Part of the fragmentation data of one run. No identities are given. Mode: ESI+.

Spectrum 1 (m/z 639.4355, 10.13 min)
639.436:100, 447.295:12, 505.337:11, 621.419:9, 389.252:9, 419.263:9, 563.379:9, 424.276:8, 453.296:8, 117.095:7,
395.254:7, 593.389:7, 477.303:6, 535.345:6

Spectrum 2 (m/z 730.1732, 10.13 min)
117.095:100, 505.330:75, 447.291:72, 726.819:72, 621.416:66, 175.137:64, 563.376:63, 679.458:61, 389.251:51, 726.483:51,
727.153:46, 157.126:41, 233.178:37, 697.436:35

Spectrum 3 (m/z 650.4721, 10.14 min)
648.435:100, 648.098:84, 447.294:75, 389.253:67, 117.096:63, 563.378:62, 505.334:59, 648.766:58, 621.419:52, 637.418:47,
446.289:43, 175.137:40, 405.247:39, 388.249:38

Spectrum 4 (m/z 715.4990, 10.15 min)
117.096:100, 175.137:80, 505.337:70, 447.295:69, 712.143:62, 679.464:57, 712.474:56, 563.379:56, 621.422:54, 389.255:51,
711.806:49, 157.126:48, 133.090:46, 233.178:44

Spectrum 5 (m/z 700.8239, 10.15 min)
117.096:100, 175.137:94, 697.803:93, 697.467:87, 447.295:73, 389.254:61, 621.421:58, 115.080:58, 505.336:56, 157.126:55,
563.379:52, 99.085:50, 133.090:48, 233.178:45

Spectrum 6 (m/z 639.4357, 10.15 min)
639.436:100, 447.295:13, 505.337:9, 389.253:9, 621.421:8, 117.095:7, 482.317:7, 563.379:7, 419.262:7, 424.277:6,
593.390:6, 453.295:6, 175.136:5, 380.249:5

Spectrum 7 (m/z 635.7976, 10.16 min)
447.295:100, 389.254:90, 621.422:86, 505.336:82, 563.378:74, 117.096:65, 593.390:58, 419.264:56, 477.305:56, 453.297:53,
535.349:50, 482.316:49, 395.255:49, 175.137:48

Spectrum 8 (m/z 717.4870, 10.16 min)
717.486:100, 447.296:11, 679.464:10, 117.096:10, 505.336:10, 621.419:9, 563.380:8, 389.254:8, 512.328:7, 711.455:6,
483.307:6, 175.137:6, 454.287:6, 425.263:6

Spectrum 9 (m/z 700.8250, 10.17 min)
117.096:100, 175.137:94, 447.295:70, 505.338:65, 679.462:65, 563.379:65, 697.469:63, 99.085:57, 621.421:57, 389.255:57,
157.127:56, 697.806:53, 461.295:46, 667.428:46

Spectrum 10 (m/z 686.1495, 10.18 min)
683.128:100, 683.459:93, 117.096:93, 682.794:88, 175.137:82, 447.295:61, 157.127:59, 505.340:57, 621.423:57, 563.381:50,
682.700:47, 389.255:46, 682.954:45, 233.178:42

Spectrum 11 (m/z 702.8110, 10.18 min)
702.813:100, 447.296:10, 505.338:8, 621.420:8, 679.462:8, 117.095:8, 175.138:7, 389.256:7, 563.382:7, 432.275:6,
490.318:6, 461.295:5, 667.432:5, 519.340:5

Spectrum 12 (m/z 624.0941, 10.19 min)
624.093:100, 447.297:9, 389.254:7, 505.338:7, 621.421:7, 433.281:6, 563.380:5, 607.405:5, 431.284:5, 117.096:5,
549.363:5, 491.326:4, 460.306:4, 402.263:4

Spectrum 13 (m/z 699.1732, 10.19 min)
697.133:100, 696.800:87, 117.096:73, 697.467:72, 447.296:61, 175.137:56, 505.338:50, 679.463:48, 621.423:47, 389.254:45,
563.379:44, 461.295:36, 519.338:33, 667.428:33

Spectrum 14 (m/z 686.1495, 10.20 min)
117.096:100, 447.294:94, 505.335:75, 679.465:69, 621.420:67, 175.137:66, 563.380:64, 389.252:61, 99.085:51, 681.444:49,
623.398:47, 157.127:45, 682.794:44, 683.130:43

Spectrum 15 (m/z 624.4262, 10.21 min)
624.426:100, 447.295:8, 621.421:6, 117.095:5, 433.279:5, 563.379:5, 389.254:5, 375.238:5, 505.337:5, 607.404:4,
431.283:4, 460.304:4, 491.322:4, 402.262:4

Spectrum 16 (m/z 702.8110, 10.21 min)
702.810:100, 447.295:10, 389.254:9, 117.096:9, 621.420:9, 679.463:9, 505.336:8, 563.378:8, 490.314:8, 461.296:7,
432.274:7, 175.137:6, 519.334:6, 403.253:6

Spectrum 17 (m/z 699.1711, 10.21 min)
697.132:100, 696.797:85, 697.467:79, 447.296:49, 117.095:47, 175.137:41, 505.337:40, 563.378:39, 389.253:37, 679.462:36,
621.420:34, 490.314:30, 461.295:29, 432.272:27

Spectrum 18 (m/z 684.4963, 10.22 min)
682.457:100, 117.095:93, 447.296:88, 682.793:85, 682.123:81, 505.336:75, 679.463:72, 175.137:70, 621.422:68, 563.380:66,
389.253:61, 681.444:57, 497.323:54, 468.301:54

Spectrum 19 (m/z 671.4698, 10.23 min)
117.095:100, 447.293:94, 175.136:85, 389.249:83, 621.415:80, 668.449:77, 505.335:76, 563.374:67, 463.288:59, 668.115:56,
157.125:56, 446.286:55, 475.307:55, 637.414:52

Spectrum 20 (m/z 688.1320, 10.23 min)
688.132:100, 447.294:12, 505.333:10, 563.377:9, 679.459:9, 389.251:9, 439.280:8, 621.417:8, 117.095:7, 468.300:7,
681.441:7, 410.258:7, 497.321:7, 438.288:6

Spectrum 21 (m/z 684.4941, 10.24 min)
682.451:100, 682.118:77, 447.293:68, 117.095:61, 621.417:58, 682.790:54, 505.335:54, 175.135:52, 679.457:51, 389.251:46,
563.378:46, 439.279:42, 468.300:41, 681.442:39

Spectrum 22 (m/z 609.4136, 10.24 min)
609.414:100, 447.294:10, 563.375:7, 505.335:7, 389.251:7, 438.288:5, 117.095:4, 467.311:4, 380.247:4, 175.137:3,
409.270:3, 351.227:3, 313.201:3, 496.329:3

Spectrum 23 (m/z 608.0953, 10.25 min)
505.334:100, 447.292:96, 389.250:90, 563.376:69, 409.268:59, 117.095:44, 380.247:41, 438.288:39, 467.309:38, 331.209:36,
313.199:33, 448.298:32, 233.178:30, 467.812:27

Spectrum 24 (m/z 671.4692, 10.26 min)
447.293:100, 117.095:94, 505.335:89, 389.252:82, 563.377:76, 175.135:74, 621.417:70, 405.246:51, 637.412:51, 446.286:50,
475.306:49, 463.289:47, 233.177:42, 579.373:41

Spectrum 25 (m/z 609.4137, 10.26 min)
609.413:100, 447.293:9, 505.335:8, 389.251:8, 563.375:7, 409.269:5, 467.309:5, 438.291:4, 380.248:4, 496.331:3,
117.095:3, 313.201:3, 175.136:3, 506.338:2

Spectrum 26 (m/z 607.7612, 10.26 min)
447.293:100, 505.336:91, 389.252:88, 563.376:73, 117.095:47, 409.267:44, 438.291:43, 467.310:40, 380.248:39, 175.136:36,
313.200:32, 496.329:31, 467.810:30, 448.295:27

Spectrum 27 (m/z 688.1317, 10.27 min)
688.132:100, 447.294:11, 389.251:10, 621.416:9, 505.335:9, 563.376:9, 439.280:9, 681.440:9, 468.300:8, 679.459:8,
117.095:8, 409.267:7, 497.320:7, 175.136:7

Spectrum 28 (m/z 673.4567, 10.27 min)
673.456:100, 447.293:11, 505.335:9, 389.251:7, 563.375:7, 117.095:7, 446.285:7, 621.415:6, 504.327:6, 475.308:6,
417.266:6, 637.411:6, 409.268:6, 405.247:5

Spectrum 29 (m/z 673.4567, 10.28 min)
673.458:100, 447.294:13, 505.336:11, 389.253:9, 563.377:8, 621.419:8, 446.286:8, 417.266:7, 475.307:7, 117.095:7,
409.268:6, 504.329:6, 380.249:6, 405.247:6

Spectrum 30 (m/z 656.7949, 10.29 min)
447.293:100, 505.336:81, 621.420:81, 117.095:72, 563.378:68, 419.260:66, 389.251:62, 651.430:58, 477.304:56, 175.136:56,
653.774:54, 535.345:53, 593.387:51, 482.318:46

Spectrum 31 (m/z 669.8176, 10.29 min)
447.293:100, 505.335:75, 117.095:74, 621.417:70, 389.252:70, 563.378:65, 175.136:60, 637.413:57, 475.307:52, 405.246:52,
446.288:49, 463.290:45, 417.267:44, 388.245:44

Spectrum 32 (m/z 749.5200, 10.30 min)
117.095:100, 175.137:87, 447.289:71, 746.166:65, 746.501:64, 745.830:62, 505.332:57, 99.085:55, 157.126:55, 621.414:53,
679.459:53, 563.368:48, 389.246:47, 233.178:46

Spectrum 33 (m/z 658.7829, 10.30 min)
658.781:100, 447.293:12, 505.334:11, 389.253:9, 621.418:9, 563.375:9, 117.095:8, 651.428:8, 453.294:8, 482.316:7,
419.263:7, 424.272:7, 511.334:7, 409.269:6

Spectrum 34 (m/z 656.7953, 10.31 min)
447.294:100, 505.336:91, 389.253:85, 117.095:82, 563.376:81, 621.420:78, 651.430:72, 419.263:67, 477.305:62, 175.136:59,
593.387:58, 535.347:50, 424.275:46, 453.297:46

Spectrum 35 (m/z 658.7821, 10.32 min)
658.782:100, 447.294:13, 621.419:10, 389.253:9, 117.095:9, 505.335:8, 563.377:8, 424.274:7, 453.296:7, 395.252:7,
419.264:7, 651.430:7, 438.289:6, 482.315:6

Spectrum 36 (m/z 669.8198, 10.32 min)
447.293:100, 505.336:82, 667.444:76, 668.114:74, 667.780:73, 175.136:69, 117.095:67, 389.252:66, 563.377:59, 446.287:59,
621.417:56, 405.249:53, 475.308:51, 409.270:51

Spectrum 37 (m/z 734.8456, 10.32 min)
117.095:100, 175.136:73, 447.294:70, 731.488:60, 731.826:58, 731.154:56, 157.126:53, 563.378:45, 679.461:45, 621.419:44,
505.335:44, 99.085:43, 233.178:41, 711.452:39

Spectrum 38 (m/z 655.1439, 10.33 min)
447.293:100, 505.335:93, 621.419:86, 563.378:85, 419.264:83, 389.253:82, 651.430:77, 117.096:77, 453.294:71, 477.304:65,
652.440:64, 424.273:62, 593.387:59, 175.136:59

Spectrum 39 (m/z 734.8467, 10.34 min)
117.096:100, 175.137:62, 731.826:54, 731.491:53, 447.294:50, 505.337:46, 621.421:44, 563.379:40, 99.085:39, 679.462:38,
389.255:38, 133.091:36, 157.127:36, 731.156:36

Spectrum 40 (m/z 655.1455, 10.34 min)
447.294:100, 621.421:83, 505.337:82, 389.252:79, 651.432:78, 419.264:78, 563.379:75, 652.440:75, 117.096:70, 453.298:69,
424.276:68, 652.195:65, 477.306:64, 593.390:57

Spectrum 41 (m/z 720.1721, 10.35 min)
117.096:100, 175.137:89, 716.816:84, 717.152:78, 447.294:60, 233.178:57, 157.126:57, 563.378:53, 115.080:51, 717.487:50,
505.337:50, 621.419:43, 716.478:42, 679.463:42

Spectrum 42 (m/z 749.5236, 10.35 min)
117.095:100, 447.291:96, 175.137:93, 563.377:82, 505.331:81, 746.166:78, 621.416:72, 679.460:68, 737.503:66, 389.250:65,
745.833:59, 99.086:47, 157.126:46, 746.500:46

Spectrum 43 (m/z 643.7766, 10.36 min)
643.774:100, 641.188:8, 505.336:7, 447.296:7, 641.438:6, 389.253:6, 563.380:6, 621.419:6, 431.283:6, 117.096:6,
489.324:6, 491.322:5, 640.933:5, 433.278:5

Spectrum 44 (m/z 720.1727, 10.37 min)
117.096:100, 175.137:90, 716.816:70, 717.150:67, 447.295:65, 679.463:63, 716.483:59, 621.421:58, 157.127:57, 505.337:56,
389.253:54, 563.378:52, 115.080:46, 233.179:46

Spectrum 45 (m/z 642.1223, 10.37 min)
447.296:100, 505.337:82, 621.421:67, 563.381:65, 389.254:64, 491.320:55, 549.365:55, 638.673:53, 433.283:53, 607.404:53,
117.096:51, 175.137:50, 460.304:48, 431.282:46

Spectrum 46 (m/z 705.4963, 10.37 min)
702.477:100, 117.095:93, 175.138:65, 702.144:57, 702.814:49, 447.294:48, 505.337:45, 157.126:43, 389.255:43, 563.381:39,
621.422:39, 233.179:37, 115.080:35, 679.462:35

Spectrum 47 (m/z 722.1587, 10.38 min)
722.159:100, 117.096:8, 447.296:8, 389.255:7, 621.423:6, 461.296:6, 679.464:6, 563.379:6, 490.316:6, 175.137:5,
505.337:5, 432.274:5, 403.252:5, 438.291:5

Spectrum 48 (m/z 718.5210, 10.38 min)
716.480:100, 716.147:88, 117.096:75, 716.815:72, 447.295:63, 175.137:62, 505.337:55, 563.381:51, 679.462:51, 461.295:46,
389.254:45, 490.319:44, 432.273:44, 621.421:42

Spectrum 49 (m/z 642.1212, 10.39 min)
447.295:100, 433.279:97, 505.336:92, 563.378:91, 389.255:85, 621.420:83, 117.095:82, 491.322:79, 607.406:75, 549.363:63,
409.270:62, 431.282:60, 175.137:55, 375.237:55

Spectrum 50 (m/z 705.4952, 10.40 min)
117.095:100, 175.137:77, 447.294:73, 702.476:70, 505.338:68, 621.419:59, 389.252:58, 563.378:56, 679.459:54, 157.127:51,
233.178:51, 468.301:50, 702.138:49, 681.443:48

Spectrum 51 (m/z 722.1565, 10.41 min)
722.157:100, 447.295:9, 117.095:8, 563.378:8, 621.418:8, 505.336:8, 679.465:7, 461.294:7, 490.313:7, 389.252:7,
432.273:6, 175.137:6, 519.337:5, 403.252:5

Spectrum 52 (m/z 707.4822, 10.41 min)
707.482:100, 447.294:8, 117.095:8, 621.419:7, 679.460:7, 563.378:6, 468.301:6, 497.323:6, 389.254:6, 505.334:6,
410.262:6, 439.280:5, 438.289:5, 526.344:5

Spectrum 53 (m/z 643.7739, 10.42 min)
643.774:100, 505.338:7, 447.296:7, 621.422:6, 433.279:6, 389.253:6, 563.378:5, 607.405:5, 117.096:5, 491.321:5,
431.281:5, 460.305:4, 549.361:4, 375.237:4

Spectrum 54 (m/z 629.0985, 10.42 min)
629.098:100, 447.295:11, 621.422:9, 389.253:9, 563.379:8, 505.336:8, 409.270:6, 438.291:6, 467.312:6, 380.250:6,
117.095:5, 496.332:5, 175.136:4, 351.228:4

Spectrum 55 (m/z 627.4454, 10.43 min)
447.294:100, 621.419:86, 505.336:78, 563.377:76, 389.253:73, 438.291:53, 467.312:50, 409.271:49, 117.096:41, 380.249:40,
496.333:30, 313.201:29, 175.137:29, 233.178:29

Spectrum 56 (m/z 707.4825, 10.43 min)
707.482:100, 447.294:9, 505.337:8, 621.419:8, 117.096:7, 679.461:7, 389.253:7, 681.444:7, 175.137:7, 563.377:7,
439.279:7, 468.301:6, 410.261:6, 497.322:6

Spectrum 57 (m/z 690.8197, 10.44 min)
117.096:100, 447.293:89, 688.718:72, 175.137:68, 505.335:68, 563.377:66, 688.968:63, 688.466:61, 621.422:60, 389.251:58,
687.800:58, 679.463:58, 687.464:54, 637.416:52

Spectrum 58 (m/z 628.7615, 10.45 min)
628.762:100, 447.294:12, 505.335:10, 621.418:10, 563.377:8, 389.253:8, 438.290:6, 117.095:6, 409.269:6, 467.312:5,
380.248:5, 496.332:4, 175.136:4, 525.351:3

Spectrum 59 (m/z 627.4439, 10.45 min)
447.294:100, 505.335:88, 621.420:84, 389.253:74, 563.377:71, 409.269:47, 380.247:46, 117.095:46, 438.289:46, 467.310:39,
175.137:34, 496.331:34, 313.201:31, 438.794:30

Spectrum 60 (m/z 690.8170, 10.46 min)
447.293:100, 117.095:100, 505.334:86, 175.137:83, 679.461:79, 389.252:79, 688.716:78, 621.418:76, 563.377:75, 463.289:62,
475.307:61, 637.414:60, 446.287:59, 405.247:57

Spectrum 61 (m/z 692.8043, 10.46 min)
692.805:100, 505.335:9, 447.293:9, 563.375:8, 446.287:8, 621.419:7, 117.095:7, 417.266:7, 389.251:7, 504.329:6,
679.460:6, 475.308:6, 175.136:6, 405.246:6

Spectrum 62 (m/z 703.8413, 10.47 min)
701.467:100, 701.802:95, 447.293:74, 702.136:73, 117.095:67, 505.334:65, 389.253:62, 563.377:60, 621.419:55, 175.136:52,
439.279:51, 679.458:51, 409.269:50, 526.343:46

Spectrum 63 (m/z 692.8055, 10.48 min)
692.805:100, 447.293:10, 505.334:9, 389.252:8, 117.095:8, 475.308:8, 446.287:8, 563.375:7, 621.419:7, 679.460:7,
388.245:6, 417.266:6, 175.136:6, 504.329:6

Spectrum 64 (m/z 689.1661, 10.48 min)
117.095:100, 447.293:97, 505.335:90, 621.420:88, 679.461:88, 563.378:77, 417.266:75, 175.137:74, 389.252:70, 475.306:65,
446.286:63, 409.268:62, 504.328:59, 405.246:57

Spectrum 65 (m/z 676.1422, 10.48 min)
447.294:100, 175.137:90, 117.096:89, 505.335:82, 563.376:77, 477.303:74, 621.415:69, 651.428:69, 419.264:68, 593.389:65,
673.121:62, 389.253:62, 535.348:58, 453.296:55

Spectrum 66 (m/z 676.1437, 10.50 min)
117.095:100, 447.293:98, 505.336:87, 621.420:76, 175.137:74, 563.377:73, 651.432:69, 389.252:67, 419.262:65, 477.305:63,
535.346:59, 593.388:55, 361.222:48, 482.316:48

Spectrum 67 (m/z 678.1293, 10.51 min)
678.130:100, 447.295:10, 453.297:9, 424.275:8, 563.377:8, 621.421:8, 389.252:8, 505.337:7, 117.095:7, 395.253:7,
482.317:7, 419.263:7, 651.431:6, 511.338:6

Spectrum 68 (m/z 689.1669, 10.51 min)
447.295:100, 687.128:96, 505.338:94, 621.418:89, 563.377:88, 117.095:86, 679.462:82, 389.253:80, 686.793:73, 405.249:71,
446.286:70, 417.267:67, 175.136:67, 475.309:66

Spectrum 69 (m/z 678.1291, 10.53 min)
678.129:100, 447.294:11, 453.296:8, 389.253:8, 505.335:8, 563.377:8, 621.419:7, 424.274:7, 117.095:7, 419.262:7,
482.315:7, 651.429:6, 409.268:6, 395.253:6

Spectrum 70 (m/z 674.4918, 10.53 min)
447.293:100, 505.335:98, 563.376:97, 117.095:95, 621.418:93, 424.274:87, 453.294:84, 389.252:82, 175.136:77, 651.428:76,
395.253:76, 482.315:72, 477.305:70, 419.263:69

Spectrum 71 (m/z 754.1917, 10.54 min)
117.095:100, 175.137:81, 505.338:55, 679.461:55, 737.502:51, 750.837:51, 99.085:51, 447.293:50, 157.127:49, 621.423:49,
563.375:47, 233.176:45, 751.171:44, 389.251:43

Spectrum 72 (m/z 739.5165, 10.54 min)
736.496:100, 117.095:84, 736.162:72, 157.127:52, 175.136:52, 737.501:47, 736.830:45, 99.085:41, 447.295:40, 563.376:39,
233.178:39, 735.823:39, 115.080:38, 679.463:38

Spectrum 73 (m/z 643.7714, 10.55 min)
643.772:100, 642.173:45, 641.924:31, 447.293:14, 641.433:14, 641.183:13, 389.251:12, 117.095:10, 505.336:9, 640.933:9,
563.378:9, 641.689:7, 621.417:7, 438.292:7

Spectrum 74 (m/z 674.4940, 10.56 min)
447.295:100, 117.095:95, 621.421:85, 505.338:82, 424.277:74, 563.377:74, 651.431:74, 175.136:69, 419.263:69, 389.254:68,
453.297:66, 395.255:66, 482.318:65, 477.306:63

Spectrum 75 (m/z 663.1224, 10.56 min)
663.122:100, 447.295:8, 389.255:6, 505.337:6, 491.323:6, 409.271:6, 117.096:5, 433.280:5, 621.421:5, 460.305:5,
563.379:5, 402.262:5, 375.236:5, 175.137:5

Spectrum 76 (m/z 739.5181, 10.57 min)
117.096:100, 175.137:83, 736.498:79, 736.160:60, 563.379:48, 447.294:47, 99.086:47, 737.505:46, 505.338:45, 679.460:42,
157.128:41, 115.080:40, 725.470:38, 389.252:37

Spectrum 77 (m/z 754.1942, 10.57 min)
117.096:100, 175.137:77, 447.294:71, 737.503:65, 563.379:62, 679.462:60, 157.126:57, 750.836:57, 505.337:56, 750.503:55,
99.085:53, 621.420:52, 389.254:52, 711.451:49

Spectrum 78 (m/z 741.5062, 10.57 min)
741.506:100, 117.095:9, 447.295:7, 679.466:6, 389.255:6, 621.422:6, 461.294:5, 490.315:5, 505.337:5, 175.137:5,
737.505:5, 432.274:5, 157.127:5, 548.357:5

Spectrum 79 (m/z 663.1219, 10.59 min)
663.122:100, 447.296:8, 117.096:7, 505.338:6, 563.379:6, 621.423:6, 389.255:6, 433.281:5, 460.304:5, 431.283:5,
491.322:5, 607.406:5, 489.326:5, 375.238:5

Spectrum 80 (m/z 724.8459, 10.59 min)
721.824:100, 117.095:93, 175.137:77, 721.490:72, 722.158:61, 447.297:61, 505.337:55, 679.464:52, 157.127:48, 621.422:44,
233.178:43, 99.085:42, 468.303:41, 563.379:41

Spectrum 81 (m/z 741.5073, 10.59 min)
741.507:100, 117.096:9, 447.295:8, 737.506:7, 461.296:7, 679.463:6, 389.253:6, 490.316:6, 505.337:6, 621.421:6,
175.136:6, 519.336:6, 548.357:6, 563.380:6

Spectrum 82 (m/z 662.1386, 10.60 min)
447.296:100, 433.279:92, 563.379:84, 505.338:77, 621.422:76, 491.321:71, 389.254:70, 117.096:64, 175.137:57, 549.364:56,
438.291:56, 375.239:55, 607.406:55, 431.283:55

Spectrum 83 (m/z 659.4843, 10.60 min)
447.294:100, 505.337:87, 117.096:85, 431.282:84, 621.421:83, 563.380:78, 433.281:77, 389.253:74, 607.407:74, 549.366:63,
491.321:62, 438.292:58, 175.138:58, 489.323:56

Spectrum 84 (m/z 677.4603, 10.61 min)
677.461:100, 117.096:8, 447.293:7, 453.295:6, 505.335:6, 651.430:6, 389.252:6, 563.377:6, 175.137:5, 621.420:5,
424.274:5, 419.263:5, 395.254:5, 438.289:4

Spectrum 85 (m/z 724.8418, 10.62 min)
117.095:100, 175.137:89, 679.458:69, 721.485:68, 621.419:68, 447.293:63, 505.334:63, 439.281:63, 563.377:62, 233.178:60,
468.302:58, 157.125:57, 389.253:55, 681.443:54

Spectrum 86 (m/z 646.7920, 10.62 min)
447.295:100, 505.336:88, 389.252:75, 621.419:75, 563.376:67, 438.289:54, 117.096:52, 409.268:49, 467.311:48, 643.769:45,
175.137:44, 496.333:40, 643.436:38, 380.247:33

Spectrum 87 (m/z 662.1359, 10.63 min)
447.295:100, 621.419:85, 389.253:81, 505.335:79, 117.095:74, 433.278:74, 563.376:71, 491.320:70, 607.404:67, 460.302:65,
431.281:64, 175.136:58, 549.362:57, 409.269:57

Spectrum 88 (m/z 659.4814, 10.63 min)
447.294:100, 117.095:85, 505.335:79, 563.377:74, 607.404:73, 621.418:72, 491.320:71, 389.253:70, 433.278:67, 431.282:66,
549.360:61, 402.262:60, 175.137:58, 375.238:56

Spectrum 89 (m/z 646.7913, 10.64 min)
447.294:100, 505.336:81, 563.377:80, 621.419:79, 389.253:76, 438.288:55, 117.095:52, 409.269:48, 467.311:48, 175.136:41,
496.333:37, 380.248:35, 622.423:30, 525.353:30

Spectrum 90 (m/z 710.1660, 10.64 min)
117.095:100, 707.145:77, 175.136:76, 505.335:75, 447.294:70, 679.462:60, 621.419:58, 563.378:57, 706.812:55, 389.252:52,
446.287:52, 695.453:51, 637.415:49, 157.126:49

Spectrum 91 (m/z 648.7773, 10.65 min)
648.778:100, 447.294:15, 505.335:14, 621.418:14, 389.252:13, 563.377:13, 438.290:13, 409.268:11, 467.312:10, 380.248:10,
496.331:9, 117.095:8, 175.136:7, 467.814:6

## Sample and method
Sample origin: Mus musculus
Acquired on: impact
Preparation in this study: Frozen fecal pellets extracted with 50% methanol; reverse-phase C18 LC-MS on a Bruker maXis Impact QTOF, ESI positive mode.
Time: day 7 post-infection
Method: LC-MS C18 positive ESI, maXis Impact
Material: feces
Latitude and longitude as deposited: 32.84 N, 117.26 W
Treatment: Trypanosoma cruzi infection (CL+Luc)
Infection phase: post
Extract: 50% methanol
Health: Chagas disease (infected)
